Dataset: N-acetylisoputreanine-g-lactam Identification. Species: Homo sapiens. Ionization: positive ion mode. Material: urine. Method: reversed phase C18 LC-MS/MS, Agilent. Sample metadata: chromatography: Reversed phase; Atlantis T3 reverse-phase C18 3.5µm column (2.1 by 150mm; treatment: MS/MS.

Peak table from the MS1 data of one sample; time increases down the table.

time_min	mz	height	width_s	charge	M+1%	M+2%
33.18	507.284	1.4e4	13	-	-	-
33.21	376.218	3.5e4	9	1	31	-
33.21	493.330	2.6e4	9	1	41	-
33.21	466.317	1.7e4	11	-	-	-
33.21	394.233	1.5e4	9	-	-	-
33.22	228.197	1.2e4	9	-	-	-
33.22	287.204	1.0e4	13	1	28	-
33.23	543.287	2.3e4	13	-	-	-
33.23	542.292	2.1e4	9	-	-	-
33.23	456.336	1.1e4	12	-	-	-
33.24	500.266	6.2e4	9	1	29	-
33.24	406.221	1.3e4	19	1	44	-
33.26	449.260	9.6e3	11	-	-	-
33.28	289.210	1.2e4	17	1	28	-
33.28	247.167	1.2e4	8	-	-	-
33.28	412.302	9.9e3	18	-	-	-
33.31	417.225	1.4e4	8	-	-	-
33.32	241.112	3.5e4	7	1	15	-
33.32	181.088	3.0e4	8	1	13	-
33.32	241.177	2.1e4	12	-	-	-
33.32	506.301	9.6e3	51	-	-	-
33.33	438.248	1.0e4	19	-	-	-
33.33	528.314	1.0e4	17	-	-	-
33.35	543.297	2.8e4	7	1	46	-
33.36	572.282	4.1e4	8	1	32	17
33.36	379.221	1.7e4	7	-	-	-
33.37	299.201	5.5e4	9	1	23	-
33.38	398.303	1.5e4	9	-	-	-
33.38	459.238	9.8e3	4	-	-	-
33.39	401.227	2.1e4	11	1	40	27
33.39	358.294	1.2e4	5	-	-	-
33.39	225.186	1.2e4	15	1	20	-
33.39	261.206	1.1e4	9	1	19	-
33.41	419.236	2.5e4	11	-	-	-
33.41	642.361	1.3e4	9	1	45	-
33.42	465.258	5.3e4	9	-	-	-
33.42	466.293	1.9e4	7	1	33	-
33.42	486.299	1.4e4	8	-	-	-
33.42	659.383	1.2e4	9	1	44	-
33.43	370.287	1.3e4	8	-	-	-
33.43	430.301	1.1e4	27	-	-	-
33.43	454.279	1.0e4	11	-	-	-
33.45	485.279	1.4e4	10	-	-	-
33.45	526.346	1.1e4	7	-	-	-
33.47	213.152	2.8e4	9	1	14	-
33.47	253.152	1.3e4	5	1	29	-
33.47	483.334	1.2e4	5	-	-	-
33.47	235.167	9.6e3	3	-	-	-
33.48	231.164	1.6e4	11	1	17	-
33.48	450.250	1.2e4	23	-	-	-
33.48	341.206	1.0e4	21	-	-	-
33.51	482.318	1.7e4	9	-	-	-
33.52	185.142	1.3e4	7	-	-	-
33.53	301.212	1.5e4	4	-	-	-
33.53	221.189	1.4e4	11	1	19	-
33.53	769.375	1.3e4	14	1	47	-
33.53	535.231	1.0e4	7	-	-	-
33.54	495.232	4.5e4	9	-	-	-
33.54	464.304	2.5e4	9	-	-	-
33.54	319.198	1.7e4	11	-	-	-
33.54	496.243	1.3e4	9	-	-	-
33.54	513.256	1.1e4	9	-	-	-
33.55	237.155	2.9e4	8	-	-	-
33.55	476.249	1.5e4	6	-	-	-
33.55	413.208	1.3e4	7	-	-	-
33.55	477.253	9.6e3	20	-	-	-
33.56	396.231	2.3e4	9	-	-	-
33.56	839.419	1.0e4	9	1	51	21
33.57	370.298	3.0e4	9	-	-	-
33.58	613.367	1.4e4	19	1	41	15
33.58	397.238	1.0e4	10	-	-	-
33.59	364.203	3.8e4	8	-	-	-
33.59	437.244	3.1e4	9	-	-	-
33.59	203.180	1.7e4	14	1	20	-
33.59	394.298	1.6e4	12	-	-	-
33.59	528.301	1.2e4	3	-	-	-
33.59	493.258	1.1e4	18	-	-	-
33.61	454.274	2.3e4	10	1	32	-
33.61	459.235	1.3e4	7	-	-	-
33.61	185.133	1.2e4	34	1	17	-
33.61	432.279	1.0e4	11	-	-	-
33.62	384.193	2.0e4	7	-	-	-
33.62	525.287	1.2e4	17	-	-	-
33.63	255.212	3.4e4	8	1	22	-
33.63	273.222	1.2e4	9	-	-	-
33.63	489.263	9.8e3	8	-	-	-
33.64	305.216	1.4e4	17	1	27	23
33.64	478.275	1.2e4	37	-	-	-
33.66	318.182	1.4e4	9	-	-	-
33.67	823.423	1.9e4	9	1	45	17
33.67	430.302	1.2e4	12	-	-	-
33.67	412.295	1.1e4	11	-	-	-
33.68	543.300	4.4e4	11	-	-	-
33.68	235.169	1.8e4	10	-	-	-
33.69	516.201	2.8e4	7	-	-	-
33.69	448.305	2.4e4	11	-	-	-
33.73	219.163	1.3e4	11	1	17	-
33.73	519.234	1.0e4	5	-	-	-
33.73	321.212	9.6e3	10	1	29	-
33.75	514.274	5.9e4	9	1	30	-
33.75	544.314	3.0e4	12	1	41	-
33.77	557.330	7.0e4	9	1	36	14
33.79	485.276	3.9e4	8	-	-	-
33.79	500.295	2.2e4	17	-	-	-
33.80	759.428	2.4e4	10	1	43	14
33.80	237.155	2.4e4	5	-	-	-
33.80	486.289	1.2e4	8	-	-	-
33.82	271.207	1.2e4	11	-	-	-
33.83	434.254	1.5e4	22	1	36	-
33.85	534.333	2.0e4	11	-	-	-
33.86	466.208	3.5e4	13	-	-	-
33.87	544.293	2.3e4	7	-	-	-
33.87	530.311	1.1e4	10	-	-	-
33.88	505.213	6.7e4	8	-	-	-
33.88	209.121	1.6e4	11	-	-	-
33.88	445.189	1.4e4	4	-	-	-
33.88	501.264	1.3e4	6	-	-	-
33.88	464.221	1.3e4	5	-	-	-
33.88	545.305	1.0e4	11	-	-	-
33.89	251.132	6.7e4	9	1	17	-
33.89	467.169	3.9e4	9	-	-	-
33.89	506.228	2.4e4	4	-	-	-
33.90	265.183	1.6e4	10	1	20	-
33.90	318.183	1.1e4	9	-	-	-
33.90	465.240	9.6e3	3	-	-	-
33.95	301.215	9.8e3	15	1	28	-
33.96	237.177	2.2e4	5	-	-	-
33.97	448.266	1.8e4	9	-	-	-
33.98	313.217	4.5e4	9	1	20	-
33.98	412.318	1.6e4	11	-	-	-
33.99	482.306	1.3e4	13	-	-	-
33.99	427.180	1.3e4	4	-	-	-
34.00	400.207	2.9e4	9	-	-	-
34.00	453.244	1.1e4	8	-	-	-
34.00	410.252	9.9e3	7	-	-	-
34.03	355.181	5.3e4	9	1	19	-
34.03	141.020	4.7e4	8	-	-	-
34.03	375.219	3.3e4	9	-	-	-
34.03	432.302	2.7e4	9	-	-	-
34.03	394.240	2.4e4	8	1	38	-
34.03	687.367	2.2e4	7	1	36	11
34.03	62.055	2.2e4	4	-	-	-
34.03	485.266	1.4e4	7	-	-	-
34.03	342.232	1.3e4	9	-	-	-
34.03	401.224	1.1e4	10	-	-	-
34.04	159.031	7.3e4	8	1	7	2
34.04	237.075	2.7e4	9	1	10	-
34.04	195.053	1.9e4	9	-	-	-
34.04	333.200	1.6e4	8	1	23	-
34.04	249.195	1.5e4	6	-	-	-
34.06	480.286	4.3e4	9	1	33	-
34.06	223.171	1.8e4	18	-	-	-
34.06	388.211	1.1e4	7	-	-	-
34.06	289.219	1.0e4	9	-	-	-
34.07	465.256	2.6e4	9	-	-	-
34.08	215.167	1.4e4	11	1	16	-
34.11	476.256	1.4e4	9	1	48	-
34.11	299.204	1.3e4	9	-	-	-
34.11	535.283	1.2e4	8	-	-	-
34.11	511.286	1.1e4	15	-	-	-
34.13	475.241	3.9e4	7	-	-	-
34.14	249.190	2.2e4	9	1	20	-
34.14	408.231	2.2e4	18	-	-	-
34.14	452.262	1.2e4	9	-	-	-
34.14	243.197	1.1e4	7	1	21	-
34.14	419.239	1.0e4	7	-	-	-
34.16	510.281	2.9e4	11	-	-	-
34.16	185.137	1.1e4	5	-	-	-
34.17	587.327	1.6e4	9	-	-	-
34.17	957.447	9.7e3	8	-	-	-
34.20	344.196	3.1e4	8	-	-	-
34.20	525.290	1.9e4	10	-	-	-
34.20	526.305	1.3e4	11	-	-	-
34.23	505.215	2.5e4	9	-	-	-
34.23	463.217	2.0e4	6	-	-	-
34.23	482.300	1.5e4	12	-	-	-
34.24	209.122	2.9e4	9	1	14	-
34.24	506.234	1.6e4	5	-	-	-
34.25	467.161	4.6e4	10	1	23	-
34.25	409.161	2.7e4	15	1	24	-
34.25	544.292	2.5e4	8	-	-	-
34.25	659.384	1.6e4	9	1	38	14
34.32	401.232	1.1e4	18	-	-	-
34.36	405.269	5.4e4	7	1	28	10
34.38	482.292	1.4e4	5	-	-	-
34.38	331.239	1.0e4	9	1	32	-
34.39	271.208	1.2e4	8	-	-	-
34.41	362.134	9.9e3	17	-	-	-
34.42	545.317	2.0e4	9	1	45	-
34.42	502.311	1.4e4	10	-	-	-
34.44	480.289	2.2e4	11	-	-	-
34.45	405.139	1.4e4	17	1	25	-
34.48	436.265	2.8e4	18	1	29	-
34.48	225.187	2.3e4	11	-	-	-
34.49	488.309	1.1e4	5	-	-	-
34.49	446.297	1.0e4	7	-	-	-
34.49	527.359	9.6e3	3	-	-	-
34.50	448.310	1.9e4	11	-	-	-
34.50	628.378	1.8e4	10	1	47	-
34.50	479.276	1.5e4	21	-	-	-
